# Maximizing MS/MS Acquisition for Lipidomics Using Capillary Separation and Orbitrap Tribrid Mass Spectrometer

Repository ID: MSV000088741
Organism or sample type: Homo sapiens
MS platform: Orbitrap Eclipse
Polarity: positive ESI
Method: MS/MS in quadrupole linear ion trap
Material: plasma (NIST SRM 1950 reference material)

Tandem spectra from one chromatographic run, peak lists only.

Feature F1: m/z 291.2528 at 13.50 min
tall: 249.2620 121.0441 273.1960 197.0450 123.0730 109.0431 57.0231 | medium: 85.0360 255.1780 104.9900

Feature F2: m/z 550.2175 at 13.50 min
tall: 239.0890 222.1210 223.0350 226.1220 226.9480 240.8800 300.9650 239.9810 221.0740 371.8721

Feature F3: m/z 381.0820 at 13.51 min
tall: 213.0490 185.1001 363.2620 321.1541 57.0320 | medium: 195.1070 202.1320 163.1610 109.0671 293.2900

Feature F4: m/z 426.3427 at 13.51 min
tall: 228.9410 88.9861 270.9770 132.9930 101.0530 | medium: 409.2010 184.0910 348.9200 85.1120 202.2411

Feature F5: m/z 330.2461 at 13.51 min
tall: 91.0610 112.9901 66.9441 95.0870 149.0350 330.2420 84.9611 | medium: 109.0800 81.0341 193.0941

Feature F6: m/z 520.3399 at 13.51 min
tall: 184.0180 104.0770 | medium: 299.0930 119.1041 502.1230 300.0291 133.0470 149.0320 86.1030 | short: 102.0730

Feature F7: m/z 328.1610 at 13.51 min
tall: 239.0030 221.0910 225.0920 99.0230 | medium: 57.0790 293.2180 91.0810 227.0711 73.1071 97.0950

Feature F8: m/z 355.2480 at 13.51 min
tall: 119.1391 284.9911 73.0011 | medium: 91.0001 269.0940 57.0160 | short: 337.2440 133.1320 123.0531 135.1140

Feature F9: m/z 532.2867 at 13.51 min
tall: 100.1320 123.1440 | medium: 119.1261 83.0820 158.9730 125.0800 122.1530 395.1310 83.9560 107.0830

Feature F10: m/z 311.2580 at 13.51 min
tall: 239.0011 221.0480 225.0361 | medium: 73.0940 293.2250 57.0040 83.0890 97.0190 84.9890 109.1160

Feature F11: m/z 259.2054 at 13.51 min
tall: 173.1420 203.0680 217.0680 56.9801 111.0910 54.9500 240.9620 95.0551 213.1280 99.1000

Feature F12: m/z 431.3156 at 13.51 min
tall: 133.0421 360.9850 395.2140 413.2590 | medium: 119.0620 216.1541 135.0621 217.0780 377.2630 297.2220

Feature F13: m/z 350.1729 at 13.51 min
tall: 136.0560 | medium: 124.1460 171.1150 123.1011 256.1701 133.1450 74.0310 161.9920 | short: 143.0920 177.0450

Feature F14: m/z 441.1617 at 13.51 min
tall: 99.0561 119.0780 352.0320 | medium: 164.0811 352.4040 135.0041 315.1220 133.0360 123.1610 89.0570

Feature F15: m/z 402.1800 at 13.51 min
tall: 99.0191 224.9940 226.0390 296.0960 239.0250 221.9901 240.0500 100.0551 299.9810 | medium: 171.1350

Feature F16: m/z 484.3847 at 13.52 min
tall: 89.0940 133.0251 285.1890 123.1391 102.1271 85.0890 202.0910 327.2330 56.9240 412.9490

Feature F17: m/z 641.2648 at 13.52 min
tall: 623.2391 567.2870 369.1590 255.0221 | medium: 313.1390 585.1310 585.4340 393.1920 83.0201 449.3730

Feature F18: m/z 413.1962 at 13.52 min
tall: 133.0670 119.1391 | medium: 111.0711 301.0721 279.2080 83.0441 123.1000 85.0330 | short: 377.2080 95.0520

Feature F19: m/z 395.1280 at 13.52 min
tall: 133.0421 335.2090 225.0890 121.0990 197.0370 | medium: 199.1290 300.9760 95.0581 105.0531 135.0891

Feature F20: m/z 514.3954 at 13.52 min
tall: 100.0991 | medium: 89.0261 88.0981 119.0680 133.0811 177.1040 84.9880 71.0090 135.1080 371.3030

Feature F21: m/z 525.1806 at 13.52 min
tall: 469.0471 | medium: 413.0620 337.0960 | short: 138.0960 507.4460 239.0520 467.0560 83.0001 123.0151 469.7310

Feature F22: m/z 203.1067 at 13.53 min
tall: 161.9931 109.0230 | medium: 160.9341 85.0140 122.1071 186.0541 146.0000 134.1390 176.0510 169.0771

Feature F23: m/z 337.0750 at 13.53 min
tall: 322.0930 57.0480 88.0350 210.0971 112.1330 193.0661 304.0730 95.0470 213.0971 165.0221

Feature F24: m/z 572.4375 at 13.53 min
tall: 89.0630 133.0461 85.0110 177.1820 70.9570 384.2930 118.9910 123.0260 | medium: 86.0020 222.0790

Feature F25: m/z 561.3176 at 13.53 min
tall: 133.0851 102.1011 | medium: 411.1440 123.1140 | short: 525.3280 312.6750 85.1060 261.0810 243.0010 465.3190

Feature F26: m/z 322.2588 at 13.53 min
tall: 199.1520 | medium: 102.0740 202.0901 304.3500 | short: 133.0530 81.0210 123.1370 70.9630 130.0911 286.1001

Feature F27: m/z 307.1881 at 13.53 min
tall: 120.9761 213.0210 | medium: 261.1570 289.2620 94.9980 109.0360 123.0320 99.0431 58.8881 149.0410

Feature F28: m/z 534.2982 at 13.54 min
tall: 102.1230 | medium: 100.1020 119.0380 184.0090 239.0630 | short: 74.0960 240.0700 516.2620 224.9641 158.9680

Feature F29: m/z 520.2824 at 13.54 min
tall: 88.0360 | medium: 520.2761 184.0791 104.0630 118.9951 | short: 298.9510 502.6860 502.2071 86.0670

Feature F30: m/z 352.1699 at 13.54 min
tall: 138.0540 99.0360 124.1330 | medium: 123.1590 88.9550 335.2130 80.9820 133.0390 101.0190 73.9891

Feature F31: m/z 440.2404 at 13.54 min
tall: 88.9841 133.0490 163.9240 85.0130 58.8910 423.2620 119.0710 283.1360 56.9540 70.9600

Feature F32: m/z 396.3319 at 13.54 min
tall: 84.9871 133.0701 88.9871 | medium: 57.0580 239.1610 88.0050 71.0201 134.0891 379.3730 100.9490

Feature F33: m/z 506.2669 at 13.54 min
tall: 74.0270 | medium: 119.0820 102.0641 | short: 488.5260 88.0151 121.0981 135.1641 184.1950 123.0581 432.1140

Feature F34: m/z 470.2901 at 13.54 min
tall: 74.0040 | medium: 132.9971 89.1030 141.9710 417.3600 327.1840 119.1061 399.1530 | short: 452.3850 221.0980

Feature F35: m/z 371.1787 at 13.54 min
tall: 129.1040 111.0950 285.0551 101.1021 147.0190 73.0421 91.0360 | medium: 71.0210 56.9700 354.9710

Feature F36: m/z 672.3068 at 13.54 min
tall: 637.3560 581.2200 | medium: 525.1380 392.8711 436.2241 654.2680 258.1580 637.9020 197.0740 | short: 83.0840

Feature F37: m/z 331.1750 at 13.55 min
tall: 98.9870 | medium: 228.9580 271.0740 108.0450 149.1330 66.9651 91.0790 285.1860 113.0291 111.0520

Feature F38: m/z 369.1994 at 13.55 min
tall: 299.0560 149.0771 166.9940 327.0970 | medium: 281.0641 91.1230 72.9140 225.0410 313.1630 283.0240

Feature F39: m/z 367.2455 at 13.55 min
tall: 243.9390 349.1930 133.0350 225.9671 203.0480 58.9520 331.1990 123.0610 196.9200 | medium: 109.1050

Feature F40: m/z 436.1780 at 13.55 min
tall: 119.0640 120.0471 | short: 121.0130

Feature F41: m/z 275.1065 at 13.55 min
tall: 105.0431 275.1081 197.0220 | medium: 257.1470 85.0460 109.1301 | short: 201.1181 56.9290 148.9910 173.1790

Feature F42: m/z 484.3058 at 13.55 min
tall: 88.0731 | medium: 88.9971 133.0941 123.1480 202.1450 102.0751 85.0450 216.1301 284.7680 | short: 334.8491

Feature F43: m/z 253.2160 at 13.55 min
tall: 95.0780 69.0121 197.1521 81.0980 123.0010 109.1210 99.0471 83.1110 235.2110 67.0330

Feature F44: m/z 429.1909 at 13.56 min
tall: 133.0710 359.0410 | medium: 429.1920 98.9300 119.1120 73.0540 203.0591 204.1280 205.0910 148.9860

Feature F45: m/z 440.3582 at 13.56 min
tall: 89.0280 133.1170 85.0510 164.0220 58.9450 57.0210 423.4180 71.0351 | medium: 283.0660 177.0990

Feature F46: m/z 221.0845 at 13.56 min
tall: 149.0461 | medium: 91.1150 209.0100 72.9750 93.0781 57.0130 181.0681 208.0280 94.9980 107.1050

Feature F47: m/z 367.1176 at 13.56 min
tall: 243.9330 133.0571 349.1981 59.0030 203.1090 225.8521 123.0220 331.2040 309.1171 | medium: 56.9231

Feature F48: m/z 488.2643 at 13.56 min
tall: 119.0370 73.9881 | medium: 134.9980 129.0200 121.1040 127.0911 281.1011 102.0530 403.0771 133.0800

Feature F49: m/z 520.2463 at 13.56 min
tall: 88.0540 184.0600 | medium: 104.1060 119.1161 | short: 86.0330 502.1130 502.5500 102.1211

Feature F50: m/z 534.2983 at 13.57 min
tall: 103.1301 119.0760 517.2660 135.9801 226.9790 241.1350 239.1300 301.1181 120.0201 240.1891

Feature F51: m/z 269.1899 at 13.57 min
tall: 99.0960 69.0281 109.0930 | medium: 123.1571 95.0920 83.0861 56.9570 137.1171 81.0800 97.0831

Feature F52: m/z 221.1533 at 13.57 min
tall: 144.0811 92.0691 143.0410 | medium: 72.9641 180.0580 73.9770 57.0080 162.1320 165.9580 105.0311

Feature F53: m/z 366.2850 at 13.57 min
tall: 348.2600 56.9630 133.0660 101.0600 349.3361 70.9671 331.2860 58.9010 157.0260 115.0940

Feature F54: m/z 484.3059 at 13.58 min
tall: 88.1230 184.2180 89.0971 | medium: 102.0381 385.2040 123.1091 202.0730 363.1190 284.0900 133.0661

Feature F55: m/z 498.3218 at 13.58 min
tall: 102.1301 | medium: 103.1080 285.1530 123.1250 164.9041 481.3781 297.9711 216.0441 422.2230 133.0150

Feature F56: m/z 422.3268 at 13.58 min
tall: 84.9770 95.0690 349.0190 123.1030 | medium: 179.0561 81.0370 109.1220 202.0950 59.9520 405.0451

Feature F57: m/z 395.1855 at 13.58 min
tall: 133.0320 335.2740 199.1080 225.0410 | medium: 197.0510 121.0570 105.1201 95.0870 135.1690 181.1041

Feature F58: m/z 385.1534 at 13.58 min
tall: 226.9540 331.0230 225.1520 240.9210 223.1120 239.1120 369.2110 221.0520 161.9640 149.1240

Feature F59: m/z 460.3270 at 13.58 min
tall: 119.0971 | medium: 133.0831 135.1210 120.0551 150.0600 151.1160 | short: 265.1180 216.1210 300.0720 97.0500

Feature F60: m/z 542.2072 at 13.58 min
tall: 469.1120 525.2500 | medium: 133.0720 88.9270 413.0361 483.2970 101.0390 123.1160 199.1791 318.2770

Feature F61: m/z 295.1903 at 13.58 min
tall: 225.9730 224.9780 | medium: 91.0520 72.9710 56.9950 227.9600 73.9770 87.0291 223.0721 222.1800

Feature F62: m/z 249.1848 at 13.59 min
tall: 194.1001 56.9240 81.0350 231.9530 193.0141 | medium: 59.0060 98.9710 162.0290 58.0350 235.1720

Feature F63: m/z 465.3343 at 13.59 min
tall: 362.0481 184.0401 141.1660 405.3570 360.9070 119.0330 447.2951 122.9900 210.1260 432.1720

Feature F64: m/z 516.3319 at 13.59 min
tall: 119.0940 184.0300 | medium: 135.0580 100.0670 133.0250 415.2450 498.3710 322.0891 317.9650 | short: 147.0120

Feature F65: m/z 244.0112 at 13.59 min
tall: 83.0311 55.0410 | medium: 72.9640 159.8900 188.0020 226.1340 141.1140 102.1080 85.0260 121.0380

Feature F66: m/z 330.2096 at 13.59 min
tall: 90.9721 113.1161 67.0280 149.0220 95.0920 84.9980 | medium: 130.9890 109.1120 123.1230 81.0970

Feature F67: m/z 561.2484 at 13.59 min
tall: 133.0640 | medium: 102.1301 119.0350 | short: 411.1460 543.2761 111.0480 81.0931 243.0520 427.0010 85.0310

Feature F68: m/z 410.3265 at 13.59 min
tall: 357.3110 | medium: 229.0311 59.0190 221.2060 177.0791 243.1890 133.0330 357.8660 392.1680 376.2560

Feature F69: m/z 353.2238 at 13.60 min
tall: 297.1360 | medium: 119.0321 335.2610 99.0540 241.0770 133.0040 | short: 137.9540 138.9620 293.1060 95.0291

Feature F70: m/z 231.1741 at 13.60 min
tall: 161.0921 56.9400 175.0380 105.0760 147.1510 133.1651 | medium: 213.2720 119.1300 69.0251 149.0421

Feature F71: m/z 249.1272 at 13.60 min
tall: 193.0461 56.9641 | medium: 161.0681 137.0380 133.0890 234.1370 143.0750 105.0360 231.0820 118.0700

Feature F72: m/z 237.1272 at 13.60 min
tall: 237.1260 | medium: 56.9631 219.1960 95.0530 133.0430 181.1090 121.1070 135.1060 109.0880 105.1220

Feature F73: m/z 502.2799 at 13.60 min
tall: 88.0660 | short: 361.2200 456.3781 467.2870 415.2341

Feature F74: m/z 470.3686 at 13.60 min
tall: 73.9881 | medium: 133.1010 89.0650 119.1090 86.9790 452.3380 417.4030 453.1290 102.0531 | short: 85.0350

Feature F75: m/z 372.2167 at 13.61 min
tall: 372.2210 119.0080 129.0311 286.0040 111.1080 91.0200 101.0620 72.9861 146.9930 | medium: 314.2531

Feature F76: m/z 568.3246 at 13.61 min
tall: 184.0470 104.0390 423.2820 | medium: 285.1981 123.1071 497.3200 368.2670 312.0261 509.1821 80.8980

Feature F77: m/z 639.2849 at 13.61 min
tall: 639.2861 583.2650 | medium: 369.1970 313.3440 312.9870 526.9910 353.0251 582.8810 621.0090 123.1510

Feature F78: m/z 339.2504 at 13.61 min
tall: 321.1030 283.0870 56.9790 81.0300 | medium: 111.0890 265.1230 97.0401 83.0290 69.1011 149.1190

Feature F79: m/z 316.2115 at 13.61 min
tall: 216.1320 102.1010 176.0900 | medium: 123.1120 159.0760 56.9631 81.0220 85.0731 260.0860 187.0030

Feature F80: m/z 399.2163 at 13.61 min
tall: 119.0250 199.1261 | medium: 56.9940 101.0730 120.0770 83.0660 299.1250 213.0420 54.9770 343.1331

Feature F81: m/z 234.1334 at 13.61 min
tall: 217.0760 173.0720 155.0401 111.1141 | medium: 219.0850 101.1310 83.0800 89.0921 128.9480 57.0000

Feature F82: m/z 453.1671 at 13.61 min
tall: 119.1050 120.0731 | medium: 435.2680 210.2020 436.1830 393.3311 135.1080 135.9900 121.0510 | short: 166.9350

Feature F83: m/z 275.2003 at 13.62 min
tall: 104.9980 197.0641 | medium: 256.9930 95.0461 56.9110 | short: 85.0480 173.1391 121.0781 201.0360 229.1080

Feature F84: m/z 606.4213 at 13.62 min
tall: 133.0800 263.1730 89.0521 177.1410 219.1020 | medium: 87.0410 165.1020 589.2590 119.0550 491.2610

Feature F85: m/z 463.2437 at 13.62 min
tall: 360.0640 354.1601 359.0220 430.0920 | medium: 341.8441 339.1740 91.0440 148.9930 72.9460 446.0270

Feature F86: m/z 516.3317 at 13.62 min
tall: 102.1260 | medium: 119.0080 241.0461 225.0150 445.8481 183.9870 202.0680 123.1671 238.9670 284.7750

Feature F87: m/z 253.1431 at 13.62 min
tall: 57.0140 95.0530 197.1741 109.1061 81.0201 141.0400 99.0670 235.0990 68.9551 123.1600

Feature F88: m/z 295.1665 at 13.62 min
tall: 225.0600 | medium: 91.0151 73.0360 57.0381 227.0400 221.1230 222.0890 239.0710 133.1331 137.0571

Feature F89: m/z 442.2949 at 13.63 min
tall: 119.0780 99.0170 335.2451 123.1251 301.1901 353.1890 216.0961 100.0370 285.1000 58.9650

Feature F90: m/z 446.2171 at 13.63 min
tall: 99.0531 119.1060 359.7950 360.1480 354.2751 | medium: 73.0210 339.2080 358.8980 148.9610 90.9790

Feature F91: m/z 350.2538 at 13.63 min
tall: 136.0291 | medium: 350.2530 124.0591 171.1130 123.0820 74.0061 133.1080 | short: 256.1070 55.9780 218.1110

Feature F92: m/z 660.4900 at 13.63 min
tall: 133.1181 88.9800 586.2040 | medium: 71.0660 176.9631 73.0250 273.3210 642.1151 83.0260 86.9420

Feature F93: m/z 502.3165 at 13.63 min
tall: 119.0680 | medium: 123.1561 135.0380 69.9810 146.9460 361.1950 415.1431 139.0830 281.0200 385.1720

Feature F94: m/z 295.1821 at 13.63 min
tall: 225.1151 | medium: 72.9950 91.0340 56.9751 226.9561 222.0780 221.0520 239.0720 165.0871 133.0611

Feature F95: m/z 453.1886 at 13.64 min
tall: 119.0680 120.0571 | medium: 435.2981 210.1521 227.2050 393.2101 436.2940 134.9640 241.1200 133.0941

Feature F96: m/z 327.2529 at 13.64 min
tall: 98.8870 233.0050 | medium: 214.9880 152.9901 175.0660 57.0030 251.0161 309.1151 121.0430 267.0610

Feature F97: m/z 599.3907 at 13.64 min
tall: 184.1350 298.1470 216.0920 | medium: 385.2290 88.9621 357.1490 499.5780 202.1261 166.1330 123.0620

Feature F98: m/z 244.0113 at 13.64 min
tall: 160.9720 54.9320 162.8741 145.0300 84.1131 189.0331 99.0650 216.8260 227.2340 133.0250

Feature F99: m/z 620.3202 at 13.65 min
tall: 184.0000 | medium: 340.0150 132.9600 434.1171 602.2341 | short: 469.2550 201.9740 592.6040 522.8420 395.1940

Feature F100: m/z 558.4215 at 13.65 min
tall: 89.0410 133.1340 71.0410 58.8990 177.0231 102.0750 | medium: 123.1070 85.0310 215.1910 127.0791
